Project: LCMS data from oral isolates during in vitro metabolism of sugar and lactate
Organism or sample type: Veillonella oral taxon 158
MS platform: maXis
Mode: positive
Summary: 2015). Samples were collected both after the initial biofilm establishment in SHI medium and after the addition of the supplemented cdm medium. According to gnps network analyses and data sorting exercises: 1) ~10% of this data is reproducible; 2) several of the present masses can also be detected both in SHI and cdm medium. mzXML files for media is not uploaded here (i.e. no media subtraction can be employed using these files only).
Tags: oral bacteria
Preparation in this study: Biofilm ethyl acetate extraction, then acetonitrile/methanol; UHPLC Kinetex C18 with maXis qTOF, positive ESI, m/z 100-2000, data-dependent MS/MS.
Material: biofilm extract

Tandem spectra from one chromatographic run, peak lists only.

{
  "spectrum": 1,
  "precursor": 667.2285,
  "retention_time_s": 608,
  "peaks": [[100.0726,4.7],[132.9887,2.0],[156.1374,11.4],[157.1540,3.3],[194.9362,3.2],[219.9484,2.3],[255.9991,2.4],[264.2739,2.1],[267.0961,2.4],[271.3214,2.5],[298.9403,2.7],[307.0254,2.5],[331.0041,2.5],[342.1949,2.6],[343.2143,4.1],[343.7465,2.7],[344.2190,2.3],[345.1064,100.0],[345.2337,3.2],[345.2592,2.2],[346.1090,27.8],[347.0582,2.0],[347.1021,12.8],[528.8734,2.6],[529.2854,2.4],[543.1660,2.3],[581.8845,2.5],[599.1004,2.5],[606.3707,2.0],[620.7949,3.2],[622.0947,2.8],[628.2750,2.3],[663.4432,2.2],[663.7251,2.6],[664.4482,2.1]]
}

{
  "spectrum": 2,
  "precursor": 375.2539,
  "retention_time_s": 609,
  "peaks": [[118.0887,8.6],[119.0813,7.4],[141.0198,6.0],[172.1167,5.6],[188.1088,6.6],[192.1537,6.7],[196.9196,6.2],[233.0418,8.2],[233.1116,5.3],[248.9695,7.9],[249.1077,5.6],[250.1138,6.2],[269.8712,5.4],[276.8898,8.0],[276.9825,5.7],[281.2250,8.8],[294.3267,8.0],[295.8960,7.5],[299.9183,5.4],[309.1388,8.8],[314.9076,9.3],[320.1269,8.7],[326.3436,18.4],[327.3423,7.9],[334.1290,8.2],[337.2064,6.7],[341.1391,6.5],[344.2892,5.3],[350.1707,7.8],[354.6540,6.7],[356.9176,5.7],[357.3501,5.8],[372.7837,6.9],[373.1373,7.3],[373.2257,8.2],[375.2493,100.0]]
}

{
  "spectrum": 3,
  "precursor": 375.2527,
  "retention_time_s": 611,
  "peaks": [[95.0602,5.5],[121.0264,3.4],[121.0986,2.5],[134.0788,3.7],[170.1537,3.7],[172.1115,3.7],[173.8862,3.5],[184.1097,4.2],[184.9424,3.3],[193.0182,5.0],[222.0105,3.7],[223.1536,4.0],[224.9290,6.0],[227.2452,3.3],[228.8440,4.9],[238.9638,2.6],[247.2016,3.4],[285.9707,4.1],[289.1024,3.2],[290.9869,4.8],[312.3313,2.5],[315.1859,4.0],[316.8389,3.1],[326.3314,3.7],[326.8858,3.8],[327.3452,4.0],[334.2346,3.7],[344.2265,4.7],[349.8543,2.4],[368.2520,3.3],[371.1985,2.5],[372.3574,2.6],[373.3527,3.9],[375.2496,100.0]]
}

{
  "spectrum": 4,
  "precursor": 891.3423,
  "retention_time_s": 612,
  "peaks": [[163.0819,4.5],[226.9513,4.2],[270.3155,39.8],[271.3158,26.5],[337.1371,4.2],[341.2165,4.2],[343.2266,7.3],[348.8835,4.7],[350.2305,3.9],[430.1238,4.0],[442.2186,4.1],[458.8999,4.2],[477.9937,5.1],[520.0048,4.9],[537.3839,4.5],[541.0023,5.0],[558.0197,5.1],[566.1456,4.0],[567.2494,4.5],[602.0222,5.3],[611.8525,5.1],[621.4251,4.3],[622.0275,100.0],[623.0344,22.4],[623.1230,5.6],[624.0424,5.5],[624.5546,5.7],[676.9005,4.0],[731.2667,4.6],[732.3865,5.8],[761.1274,5.1],[806.3522,5.1],[811.1120,4.1],[846.8309,4.7],[847.8215,5.5],[874.8284,4.5]]
}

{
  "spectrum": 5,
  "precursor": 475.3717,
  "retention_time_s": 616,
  "peaks": [[105.0655,31.3],[116.0517,16.1],[121.0655,11.7],[122.0664,36.5],[141.0482,20.9],[148.9680,21.3],[149.0628,24.8],[157.1017,19.1],[173.0772,20.4],[206.0293,19.6],[228.0349,23.1],[232.9386,24.8],[257.2170,23.9],[276.8734,12.2],[287.0386,16.5],[315.8301,20.9],[321.2218,22.2],[324.2465,20.4],[333.9218,15.7],[339.2122,16.5],[355.3073,100.0],[356.3180,26.5],[386.1740,13.9],[399.2633,16.5],[407.2040,19.6],[424.3647,22.6],[425.2425,18.7],[431.2471,16.1],[433.1504,13.5],[433.1835,24.4],[437.0692,15.7],[437.2980,24.8],[454.3410,20.0],[455.2917,14.8],[459.1941,12.2],[473.3536,20.0]]
}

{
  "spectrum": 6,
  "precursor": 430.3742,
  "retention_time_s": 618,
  "peaks": [[133.0369,5.9],[136.9282,7.2],[151.0031,7.4],[151.1474,7.1],[161.9604,6.5],[167.0321,7.4],[177.1052,6.2],[189.0215,7.2],[212.2399,6.4],[246.9138,5.2],[256.2620,47.9],[272.2335,6.2],[274.1611,6.4],[297.1777,5.2],[303.1772,6.0],[310.3296,5.2],[321.2072,6.3],[323.8917,5.8],[327.8003,5.9],[339.2210,11.0],[340.2207,6.9],[341.2420,7.3],[342.2243,5.6],[345.2362,20.7],[351.0464,8.3],[355.3176,6.7],[357.2071,5.8],[357.2354,6.2],[374.9809,5.7],[382.3311,7.9],[385.2436,8.0],[389.2029,6.9],[390.3580,6.5],[415.2795,8.0],[425.2136,6.2],[430.3692,100.0]]
}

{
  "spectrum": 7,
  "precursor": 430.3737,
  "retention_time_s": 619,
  "peaks": [[120.0540,9.2],[132.0997,7.6],[176.0315,9.4],[176.1306,9.7],[185.0749,9.0],[186.0726,8.7],[197.9682,9.0],[210.2238,10.0],[219.9956,8.9],[234.1276,7.6],[256.2661,55.1],[256.9890,9.0],[257.2624,13.2],[264.2674,9.5],[280.3012,7.9],[292.9421,8.9],[321.3572,9.0],[322.0461,8.7],[322.8645,7.6],[337.1990,11.0],[341.2199,12.0],[345.2363,8.1],[360.2224,7.6],[366.3790,9.9],[383.3201,7.7],[384.0257,7.7],[384.2754,7.6],[389.2342,7.9],[390.1967,7.6],[396.1713,7.6],[398.3431,8.1],[399.3375,8.9],[399.3677,9.0],[403.1657,11.8],[409.2343,11.3],[430.3699,100.0]]
}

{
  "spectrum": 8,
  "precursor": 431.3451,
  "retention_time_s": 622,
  "peaks": [[102.0895,4.9],[105.0698,6.3],[106.0729,3.0],[145.1764,3.5],[177.1662,3.9],[185.9614,2.8],[213.2414,3.2],[214.1316,2.6],[223.2200,3.6],[226.9463,5.4],[256.2623,14.5],[258.2714,4.4],[268.2944,2.9],[276.9727,3.0],[316.0317,3.5],[325.2794,2.5],[327.2775,2.6],[328.2805,2.6],[329.2902,6.3],[339.2194,2.4],[347.9436,2.6],[353.1303,4.3],[374.3570,4.0],[375.9567,2.4],[380.9239,4.7],[382.1017,3.6],[390.0593,3.0],[395.2293,3.7],[398.3452,2.6],[399.6968,2.6],[403.0141,3.9],[406.0722,3.9],[419.1536,4.1],[425.2178,3.4],[429.3151,2.7],[431.3415,100.0]]
}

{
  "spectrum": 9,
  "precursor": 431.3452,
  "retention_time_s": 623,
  "peaks": [[95.0621,3.2],[103.0529,2.6],[105.0687,11.9],[106.0749,2.4],[212.1385,2.8],[213.2327,3.0],[223.2131,2.7],[224.2132,3.4],[227.9627,3.0],[228.1611,4.2],[229.1542,2.4],[250.1611,3.0],[255.1906,2.7],[256.2666,2.6],[257.2693,5.8],[270.0870,2.6],[282.1703,4.2],[287.0790,2.4],[308.1773,2.4],[314.2123,2.4],[327.2805,7.9],[328.2832,4.0],[339.2158,2.4],[354.0396,3.5],[370.9876,2.7],[388.2102,3.5],[389.1933,3.1],[393.9445,2.9],[397.2576,2.7],[398.3849,2.9],[400.1864,2.3],[406.1765,3.1],[406.7141,2.8],[408.2126,2.4],[429.3378,3.7],[431.3414,100.0]]
}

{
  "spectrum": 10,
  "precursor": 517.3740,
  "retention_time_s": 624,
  "peaks": [[190.9638,5.9],[201.0718,7.8],[232.9112,7.1],[267.1938,5.9],[285.2241,6.7],[286.8397,7.6],[288.1861,7.9],[292.2307,5.7],[327.0801,7.0],[341.2421,8.7],[355.2239,7.0],[365.8156,7.1],[373.1873,5.6],[378.3452,7.3],[390.3070,5.7],[393.8299,6.7],[401.8363,7.3],[407.8910,6.5],[415.1863,6.4],[434.1988,7.0],[441.2438,9.2],[446.0056,6.4],[450.9325,7.8],[453.0310,7.0],[456.8259,5.9],[458.1583,5.9],[459.5011,10.4],[470.0297,7.1],[479.3259,6.1],[480.3068,7.8],[491.4006,6.7],[497.2767,6.5],[499.3425,7.1],[515.3091,7.9],[515.8062,6.4],[517.3687,100.0]]
}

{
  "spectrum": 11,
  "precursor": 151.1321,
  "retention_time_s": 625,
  "peaks": [[106.0687,3.7],[107.0717,4.0],[108.0797,2.8],[120.0804,20.3],[121.0851,2.3],[134.0970,35.8],[135.1044,100.0],[136.1076,14.7],[138.0896,2.4],[151.1307,24.5]]
}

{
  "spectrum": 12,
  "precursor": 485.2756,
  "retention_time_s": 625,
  "peaks": [[104.1061,7.4],[120.0911,8.7],[139.1096,10.2],[158.9680,6.2],[172.1192,8.5],[195.1696,7.8],[196.0018,8.1],[203.0492,7.5],[240.8965,9.3],[250.1296,7.1],[251.9111,8.7],[255.1369,8.2],[257.1499,5.9],[281.0381,5.9],[320.2593,6.5],[324.1424,6.2],[337.8535,6.9],[354.1706,5.9],[369.2646,7.7],[373.1949,9.6],[376.1881,6.0],[386.8820,8.4],[397.8646,8.8],[414.2824,7.4],[435.3232,6.5],[438.2514,7.8],[441.1141,7.7],[442.7709,8.7],[444.9554,6.9],[446.1947,6.2],[451.3297,6.0],[463.7984,5.9],[465.2868,9.3],[469.3222,7.4],[482.3194,6.5],[485.2693,100.0]]
}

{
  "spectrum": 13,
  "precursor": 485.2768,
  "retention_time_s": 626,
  "peaks": [[138.9806,6.9],[159.0935,5.0],[181.9987,8.1],[199.1209,7.2],[201.1988,7.9],[240.2237,5.0],[256.0056,5.8],[267.1059,4.9],[268.9631,5.8],[274.0558,7.8],[293.9513,8.2],[322.8897,7.0],[332.9442,5.4],[338.9995,7.8],[352.8835,5.6],[358.3817,6.2],[361.2016,5.6],[363.8389,5.8],[363.9072,5.0],[383.0242,8.3],[397.2893,4.8],[431.0363,7.7],[433.1378,8.5],[436.2249,6.5],[439.8779,6.6],[441.1184,4.8],[445.8795,6.5],[447.3516,5.3],[447.3811,6.9],[460.7903,6.6],[465.1581,6.8],[471.3336,4.8],[482.3807,8.6],[482.8136,4.8],[483.2947,4.9],[485.2744,100.0]]
}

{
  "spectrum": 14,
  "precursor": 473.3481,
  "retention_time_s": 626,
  "peaks": [[107.0487,11.7],[163.0412,8.8],[163.1098,10.3],[166.0818,9.8],[178.1131,11.3],[190.0765,12.2],[217.1945,8.8],[222.0787,11.9],[233.1390,8.4],[234.1033,8.0],[245.1844,7.8],[261.1290,8.0],[272.8776,8.8],[278.9967,13.4],[279.0965,11.5],[300.0494,10.1],[307.2208,10.1],[314.1558,11.5],[320.6727,11.3],[322.9397,9.0],[327.2277,7.6],[330.9390,10.7],[335.1739,13.8],[338.1646,9.8],[341.2310,8.6],[359.1884,12.0],[359.2224,8.2],[363.3493,8.4],[430.9950,8.4],[439.1978,8.0],[451.1691,9.8],[455.6909,12.2],[455.9883,9.8],[470.7807,16.1],[471.2947,13.4],[473.3427,100.0]]
}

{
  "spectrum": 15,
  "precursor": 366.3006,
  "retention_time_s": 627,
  "peaks": [[118.9684,6.0],[158.0610,7.8],[163.0361,10.0],[171.1520,7.0],[174.1356,6.0],[178.0547,11.2],[184.0800,8.8],[199.1798,10.8],[200.8884,8.6],[219.1199,7.2],[227.0802,6.4],[248.1694,9.6],[257.0191,11.0],[264.2675,10.4],[286.3123,11.6],[298.0395,11.2],[300.1390,10.6],[304.8464,8.0],[306.2170,8.0],[312.1871,12.5],[315.8831,11.4],[316.8778,6.4],[319.3021,9.4],[322.1356,11.4],[325.2076,9.8],[326.2061,7.6],[327.2273,100.0],[328.2293,15.9],[330.1249,6.4],[334.2891,9.8],[334.3255,7.6],[335.1047,8.0],[343.2118,12.5],[343.7429,11.0],[349.1734,7.0],[364.3174,7.4]]
}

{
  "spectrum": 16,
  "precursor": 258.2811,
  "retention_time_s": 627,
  "peaks": [[98.0817,4.0],[132.0883,9.1],[135.1225,7.0],[171.9757,7.6],[187.1384,10.0],[188.9641,7.6],[204.9252,4.9],[255.8464,6.6],[258.2794,100.0]]
}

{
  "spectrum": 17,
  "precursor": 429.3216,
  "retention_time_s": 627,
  "peaks": [[104.1041,7.0],[105.0668,8.2],[128.0618,6.5],[137.0983,6.2],[154.9414,7.9],[205.1846,7.9],[212.9421,8.3],[214.9215,6.2],[257.2713,5.7],[279.0832,6.8],[284.9149,7.7],[287.8652,9.1],[311.2957,17.6],[312.2932,8.2],[318.2326,6.0],[319.1883,6.5],[327.3825,4.5],[331.2100,7.3],[339.2304,7.4],[351.2591,7.4],[360.9520,7.7],[360.9974,5.6],[363.1483,6.1],[364.9026,5.4],[367.8777,7.3],[370.2673,7.6],[376.1805,7.8],[386.0448,6.8],[394.7507,6.0],[397.1624,8.2],[406.2086,5.7],[407.2104,11.0],[413.2753,6.6],[427.2845,5.6],[427.3874,7.9],[429.3167,100.0]]
}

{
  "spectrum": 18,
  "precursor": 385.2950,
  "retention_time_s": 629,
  "peaks": [[105.0708,9.1],[141.1356,9.5],[155.1420,7.2],[163.0030,7.5],[184.1149,8.7],[184.9341,5.8],[203.1455,8.0],[216.1326,8.5],[217.0653,10.3],[217.9312,12.2],[227.0710,7.4],[274.1544,9.5],[302.0105,9.1],[313.3307,7.7],[325.2037,7.1],[326.2130,8.7],[327.2280,20.9],[328.1353,9.5],[328.3733,5.8],[329.2430,6.9],[331.2104,8.7],[331.6959,8.3],[341.8598,8.3],[343.1599,6.7],[343.2263,5.8],[352.2330,9.0],[359.2032,11.4],[360.8761,7.9],[363.2543,8.5],[373.2947,5.9],[373.7947,7.1],[377.1034,7.1],[382.2882,9.3],[383.2188,6.4],[383.2889,6.9],[385.2899,100.0]]
}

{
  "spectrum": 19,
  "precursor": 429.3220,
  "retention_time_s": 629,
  "peaks": [[104.0574,8.9],[105.0688,20.8],[129.0636,10.1],[186.9695,9.9],[198.9663,10.3],[203.1200,8.0],[214.2101,7.2],[226.9511,10.1],[233.0720,9.1],[248.9286,8.8],[256.2570,11.3],[279.1794,8.6],[283.1672,11.3],[297.6855,10.1],[306.0392,8.0],[311.2937,100.0],[312.3016,12.1],[313.1758,8.9],[313.2533,7.8],[315.0063,9.3],[324.1638,10.9],[327.2752,7.0],[354.3278,8.6],[358.2345,7.0],[363.3188,7.4],[368.3089,7.4],[369.8574,12.3],[373.3601,12.3],[385.8334,13.0],[387.1872,9.5],[389.2223,8.9],[393.0125,12.3],[398.0352,11.1],[407.8384,8.0],[427.3090,7.6],[429.3175,46.9]]
}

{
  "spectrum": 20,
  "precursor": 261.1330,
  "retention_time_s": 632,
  "peaks": [[110.9736,5.7],[122.1037,2.2],[147.0431,4.0],[151.0447,5.0],[158.8952,5.3],[189.1638,4.4],[196.9586,5.6],[215.7537,2.8],[217.0888,3.3],[222.1826,4.2],[222.9157,3.2],[234.0940,3.2],[237.1230,4.9],[238.0047,3.3],[239.9707,6.0],[245.1250,6.4],[259.1387,5.4],[259.2812,14.8],[261.1306,100.0]]
}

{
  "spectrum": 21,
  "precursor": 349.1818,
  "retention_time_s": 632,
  "peaks": [[121.1007,74.4],[134.9998,70.8],[165.9714,68.3],[170.9645,62.2],[175.1191,63.4],[179.1131,45.1],[184.9476,48.8],[186.9668,36.6],[192.8964,97.6],[197.1234,40.2],[202.9612,45.1],[220.9293,62.2],[242.9798,70.8],[262.2524,63.4],[262.8748,34.2],[265.9783,92.7],[275.9169,47.6],[290.1555,54.9],[293.1737,78.1],[303.1841,65.8],[307.2555,40.2],[311.1996,36.6],[312.1904,61.0],[321.0290,100.0],[324.2032,58.6],[331.2394,78.1],[346.2119,46.4],[347.2421,34.2],[347.6576,36.6]]
}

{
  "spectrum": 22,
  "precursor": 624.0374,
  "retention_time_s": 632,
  "peaks": [[247.9310,2.8],[248.9827,2.5],[290.9258,2.1],[331.9515,3.3],[333.9434,2.4],[371.9668,3.0],[393.9725,6.3],[413.9761,4.9],[415.9714,4.9],[455.9898,2.3],[457.9807,3.0],[475.9955,4.4],[477.9886,9.0],[540.0067,14.6],[541.0144,4.0],[558.0139,4.0],[602.0209,2.9],[622.0295,100.0],[624.0364,4.0]]
}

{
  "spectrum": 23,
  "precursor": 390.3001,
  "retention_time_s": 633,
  "peaks": [[105.0321,9.2],[116.0559,7.9],[146.9563,5.9],[147.1180,4.9],[149.0182,9.0],[162.9421,6.4],[165.1291,8.0],[177.0444,6.7],[181.1646,10.0],[206.9300,7.2],[211.1367,5.4],[225.0394,6.2],[263.2461,7.2],[274.9163,5.0],[286.9913,7.2],[293.2079,5.2],[310.8804,5.2],[310.9400,7.9],[312.2328,6.3],[313.9795,8.0],[319.1954,7.0],[325.2255,7.7],[329.2324,7.2],[329.2613,10.2],[340.3126,5.7],[348.9912,7.2],[349.1883,5.9],[355.2239,12.6],[356.1285,6.2],[356.6808,7.9],[358.0163,7.7],[371.2483,6.9],[374.1529,10.9],[377.3046,5.7],[379.9612,5.0],[390.2965,100.0]]
}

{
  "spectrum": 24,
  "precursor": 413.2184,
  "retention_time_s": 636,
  "peaks": [[109.0990,8.0],[115.9531,8.3],[182.0927,8.3],[184.0719,4.7],[209.0857,7.2],[221.1899,9.5],[223.1417,9.7],[233.0753,10.3],[241.8892,8.0],[256.1266,6.4],[256.9522,6.7],[260.0945,7.9],[261.1451,10.3],[263.8891,7.2],[265.2649,8.3],[300.9015,8.0],[319.1955,8.5],[326.9974,7.7],[340.2245,8.2],[354.0996,3.9],[354.8827,6.1],[359.2488,10.8],[365.2449,7.7],[369.2685,5.1],[380.2794,8.0],[384.9235,5.9],[389.1873,6.7],[395.3005,8.2],[396.1161,6.5],[397.2973,7.2],[401.1784,8.2],[411.2662,7.7],[411.2985,7.9],[411.3873,9.3],[413.2137,100.0]]
}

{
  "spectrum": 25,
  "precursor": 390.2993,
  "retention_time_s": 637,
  "peaks": [[123.0755,5.2],[135.0461,4.9],[148.1166,4.5],[149.0263,4.0],[167.9180,3.5],[206.0806,5.4],[250.9770,4.4],[253.1920,4.2],[259.8794,4.0],[260.1458,5.0],[264.9829,4.4],[267.2035,4.5],[276.1320,4.6],[288.1320,5.1],[298.9128,4.0],[306.1334,5.3],[307.8664,3.8],[312.9330,5.2],[315.1018,5.5],[316.9947,4.5],[323.9562,3.6],[325.2197,6.0],[329.2327,4.9],[342.9316,4.4],[345.0761,5.4],[347.0124,5.0],[347.2200,3.5],[358.0012,4.1],[360.0188,5.7],[362.1856,3.6],[370.2519,5.4],[371.1409,4.4],[380.2689,4.7],[388.2651,5.3],[388.3357,3.9],[390.2977,100.0]]
}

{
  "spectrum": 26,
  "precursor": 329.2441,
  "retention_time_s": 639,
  "peaks": [[119.0879,7.5],[175.8889,4.3],[194.9361,7.6],[237.9679,8.8],[239.0990,4.6],[240.1495,5.3],[246.0607,7.0],[286.3067,16.8],[287.3115,5.5],[289.1665,8.4],[292.2476,4.5],[295.2013,4.3],[304.2106,3.9],[310.3470,7.1],[311.2874,4.4],[320.2729,7.3],[320.7772,9.5],[327.1807,7.1],[327.2287,100.0],[327.2718,6.6],[327.3607,3.8],[329.2401,14.8]]
}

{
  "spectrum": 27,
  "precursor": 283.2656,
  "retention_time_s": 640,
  "peaks": [[124.9526,14.9],[125.1017,22.5],[133.0874,10.7],[139.1120,11.6],[145.0972,17.2],[152.0197,13.2],[161.0928,24.8],[169.9174,8.7],[175.1139,19.2],[177.0655,12.4],[180.0706,11.8],[187.1083,18.3],[223.1505,18.0],[240.2421,9.0],[241.1715,16.9],[243.0791,13.0],[262.9975,11.6],[265.1773,11.8],[268.3008,20.8],[283.2651,100.0]]
}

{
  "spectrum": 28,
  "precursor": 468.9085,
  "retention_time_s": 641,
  "peaks": [[96.9869,2.0],[166.1613,2.6],[173.0778,4.0],[180.1775,2.7],[186.1927,1.8],[188.1361,2.0],[282.2783,16.1],[283.2705,2.6],[294.2194,2.2],[296.1767,2.4],[300.2876,4.7],[308.2268,8.1],[309.2311,2.3],[319.2635,32.3],[319.7632,10.0],[320.2628,3.5],[320.7638,1.8],[321.2559,2.0],[324.2200,2.1],[326.2358,8.5],[327.2379,6.6],[328.2679,9.6],[328.7707,4.9],[331.2214,2.1],[337.7738,1.8],[338.2355,34.1],[339.2416,8.2],[340.2399,2.9],[342.2143,2.2],[344.2446,6.4],[345.2455,3.7],[356.2472,16.9],[357.2530,2.2],[374.2221,2.3],[374.2528,4.1],[468.9035,100.0]]
}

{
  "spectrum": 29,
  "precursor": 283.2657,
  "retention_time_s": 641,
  "peaks": [[98.0600,8.5],[121.1030,10.4],[152.0443,12.6],[152.1474,12.6],[156.8871,9.1],[163.1199,14.4],[169.0987,7.1],[180.0893,8.9],[193.1591,10.3],[195.1168,7.3],[222.1854,11.6],[243.1381,6.3],[246.2231,7.5],[265.2454,5.7],[271.1117,7.1],[283.2633,100.0]]
}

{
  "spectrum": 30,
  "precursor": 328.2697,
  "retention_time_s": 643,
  "peaks": [[151.1498,44.4],[165.1289,32.5],[182.1139,35.0],[191.9025,49.6],[212.0165,35.9],[226.9150,32.5],[242.1025,36.8],[268.3007,30.8],[271.2360,53.8],[274.1675,31.6],[277.1479,47.9],[282.2703,75.2],[285.2798,44.4],[286.3084,100.0],[287.3097,76.9],[292.1726,38.5],[308.3203,40.2],[310.2663,21.4],[310.3434,29.1],[318.2607,45.3],[319.7678,49.6],[320.2769,54.7],[322.9322,33.3],[324.9847,29.9],[326.2209,58.1],[326.3387,50.4]]
}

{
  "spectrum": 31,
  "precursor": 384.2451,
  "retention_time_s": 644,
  "peaks": [[99.9869,17.6],[170.1561,14.8],[188.1060,15.3],[189.0707,18.2],[214.0587,13.9],[226.2471,14.5],[260.1488,18.5],[265.0055,19.0],[285.0861,14.8],[295.0680,15.6],[302.1696,14.2],[308.2234,28.1],[309.2379,18.8],[310.2349,17.0],[313.1993,19.6],[314.2475,14.2],[321.1467,15.1],[322.2705,50.0],[323.2701,55.1],[325.2145,20.7],[326.2367,55.4],[327.2370,34.9],[338.2321,25.6],[339.2466,14.5],[341.2284,28.1],[342.2311,14.2],[345.2397,17.6],[345.8898,17.3],[350.2488,19.3],[356.2437,43.8],[357.2446,15.3],[362.2673,27.0],[377.2696,16.5],[382.3454,21.6],[382.3777,17.3],[384.2411,100.0]]
}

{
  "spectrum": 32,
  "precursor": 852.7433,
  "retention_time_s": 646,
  "peaks": [[279.9250,11.9],[304.9090,13.0],[306.9453,7.2],[322.2713,100.0],[323.2689,11.3],[350.8825,6.4],[358.3026,14.5],[372.8799,11.3],[396.7858,8.3],[442.9135,7.2],[468.9000,8.7],[474.8877,8.5],[483.2817,6.8],[486.9462,9.6],[489.8622,6.8],[511.2152,14.0],[524.9130,12.3],[536.1758,9.6],[538.9074,8.7],[551.8229,9.1],[553.4556,80.6],[553.5446,8.1],[554.4599,28.3],[555.2175,6.4],[555.4641,17.2],[555.5369,9.1],[555.6208,10.2],[556.1323,9.4],[607.6900,11.9],[607.8666,14.3],[644.0012,8.7],[670.5982,10.4],[672.6200,7.4],[714.8060,8.5],[776.7671,8.9],[786.7720,10.9]]
}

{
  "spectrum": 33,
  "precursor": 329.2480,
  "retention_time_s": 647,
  "peaks": [[105.0219,17.5],[117.0680,19.8],[134.0927,21.7],[156.8947,34.6],[184.0746,16.1],[190.0875,18.0],[239.9000,20.3],[245.0411,11.5],[247.8968,14.3],[248.8722,15.7],[249.8748,21.2],[254.9304,18.9],[260.0848,28.6],[270.1427,11.5],[271.8922,26.3],[281.1850,15.2],[286.2780,30.4],[286.3088,100.0],[286.9914,22.1],[287.2280,26.7],[299.9046,12.4],[307.0325,21.2],[327.2322,100.0]]
}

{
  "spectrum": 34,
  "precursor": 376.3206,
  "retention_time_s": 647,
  "peaks": [[105.0689,7.4],[107.9670,8.6],[153.0866,7.6],[154.9414,5.5],[160.9035,4.5],[173.8127,5.4],[201.9278,5.5],[218.9373,9.3],[221.8593,6.9],[229.1181,8.1],[229.8477,10.0],[235.0940,6.9],[240.1559,4.8],[255.9132,9.8],[266.9726,8.1],[270.8857,16.2],[273.8318,6.0],[275.8213,5.0],[276.9131,7.8],[281.1583,8.3],[292.1695,6.4],[307.1546,6.9],[315.2305,13.5],[322.2570,10.0],[333.8745,7.3],[334.8825,5.5],[337.1553,9.0],[338.1646,9.8],[348.9690,5.4],[352.1810,7.4],[355.2577,4.5],[361.2584,5.7],[367.2596,10.7],[374.3147,7.6],[374.3570,5.7],[376.3155,100.0]]
}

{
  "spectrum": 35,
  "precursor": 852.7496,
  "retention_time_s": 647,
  "peaks": [[175.0034,12.7],[190.9253,10.3],[235.1367,12.5],[280.9948,8.8],[308.9255,8.8],[321.1933,11.4],[322.2734,64.8],[323.2710,31.0],[376.3118,11.2],[377.3163,8.8],[397.7417,9.4],[402.9222,11.9],[470.3275,10.1],[481.9700,9.2],[502.9692,13.0],[516.8237,10.1],[524.8445,9.7],[537.2085,10.1],[553.4551,100.0],[553.6757,12.3],[554.4661,51.7],[555.4628,13.0],[556.0759,8.8],[559.9968,10.1],[582.2400,11.0],[630.4570,13.8],[644.0195,16.7],[647.6932,8.8],[684.7519,12.3],[734.9037,9.0],[745.1196,11.6],[753.5746,10.1],[790.5948,9.4],[795.6013,11.4],[808.2237,9.7],[837.6071,8.8]]
}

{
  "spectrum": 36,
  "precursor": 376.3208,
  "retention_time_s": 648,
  "peaks": [[109.0990,8.4],[112.9913,4.4],[116.0538,6.8],[133.1058,10.3],[135.0554,7.6],[136.0030,10.0],[163.9064,7.6],[191.0271,11.4],[229.9624,5.6],[278.9203,5.8],[288.1490,5.6],[303.1046,5.6],[309.8847,4.0],[316.9098,6.2],[326.2205,5.0],[331.1201,4.8],[332.2873,7.3],[337.8537,5.1],[338.1427,8.1],[341.2422,6.1],[346.0974,5.0],[353.1977,6.8],[358.1482,6.2],[359.1885,4.8],[371.7548,3.7],[372.9952,5.6],[374.1954,6.2],[374.2955,13.1],[376.3174,100.0]]
}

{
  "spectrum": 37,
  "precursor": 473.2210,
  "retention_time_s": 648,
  "peaks": [[149.0628,5.4],[158.9881,4.3],[160.1068,5.7],[161.1283,3.9],[173.0781,10.6],[174.0832,5.5],[186.1270,3.7],[256.9171,5.7],[257.2681,4.4],[287.1229,2.5],[307.0256,3.6],[317.2394,5.9],[322.2785,4.8],[338.2415,5.0],[346.4196,5.4],[365.8537,4.1],[384.8259,3.3],[396.2469,3.2],[401.0031,2.5],[402.9542,3.4],[412.2557,4.8],[454.3919,4.1],[457.2515,4.8],[466.2749,4.7],[470.9191,4.4],[473.2190,100.0]]
}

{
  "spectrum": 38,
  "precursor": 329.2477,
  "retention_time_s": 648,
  "peaks": [[135.1155,11.2],[154.0707,7.9],[158.9254,7.3],[203.1429,9.1],[222.9515,10.2],[245.0536,11.4],[246.8983,9.1],[286.3112,38.4],[287.2815,8.7],[287.3127,13.2],[289.2819,4.9],[290.0202,9.6],[298.9404,6.9],[312.9577,11.2],[327.2243,39.4],[329.2443,100.0]]
}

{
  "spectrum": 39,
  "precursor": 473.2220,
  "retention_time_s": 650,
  "peaks": [[108.0559,9.2],[136.9306,5.4],[140.9159,5.4],[159.1212,7.6],[164.0338,8.6],[173.0847,6.6],[177.1636,5.7],[180.1348,5.7],[180.9504,7.9],[184.0692,5.4],[214.0006,7.6],[239.8754,6.9],[247.0891,6.2],[258.0476,5.2],[264.2643,6.5],[303.2017,7.8],[303.9437,7.6],[308.1879,5.4],[339.9897,8.6],[351.9720,8.4],[353.2613,7.1],[385.3180,6.1],[401.6689,7.8],[403.8176,10.9],[412.3001,5.4],[412.9753,7.6],[413.3312,6.3],[415.8517,7.8],[418.2863,6.9],[429.0967,8.7],[435.3318,8.0],[436.0920,6.6],[446.9099,5.7],[456.2350,6.3],[470.3707,5.4],[473.2171,100.0]]
}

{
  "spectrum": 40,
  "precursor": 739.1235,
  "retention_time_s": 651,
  "peaks": [[116.0532,56.9],[163.0717,16.3],[164.0057,21.9],[172.1160,100.0],[184.0935,22.5],[190.1671,18.6],[220.9295,18.6],[244.9601,15.7],[270.9840,19.0],[271.1577,14.7],[302.9348,14.7],[401.0232,41.5],[402.0251,35.9],[403.0199,35.3],[418.2780,17.0],[419.0370,16.3],[420.0331,18.3],[421.2587,20.6],[422.0269,18.6],[462.9503,22.2],[471.3855,15.7],[508.8466,15.4],[524.8993,16.0],[613.7836,17.3],[624.8280,19.3],[644.0194,22.2],[650.7205,18.6],[660.8419,20.3],[660.8930,17.7],[672.6044,15.4],[691.1254,15.7],[693.7386,15.4],[697.9962,15.0],[735.5836,15.4],[737.4037,18.6],[739.1146,51.6]]
}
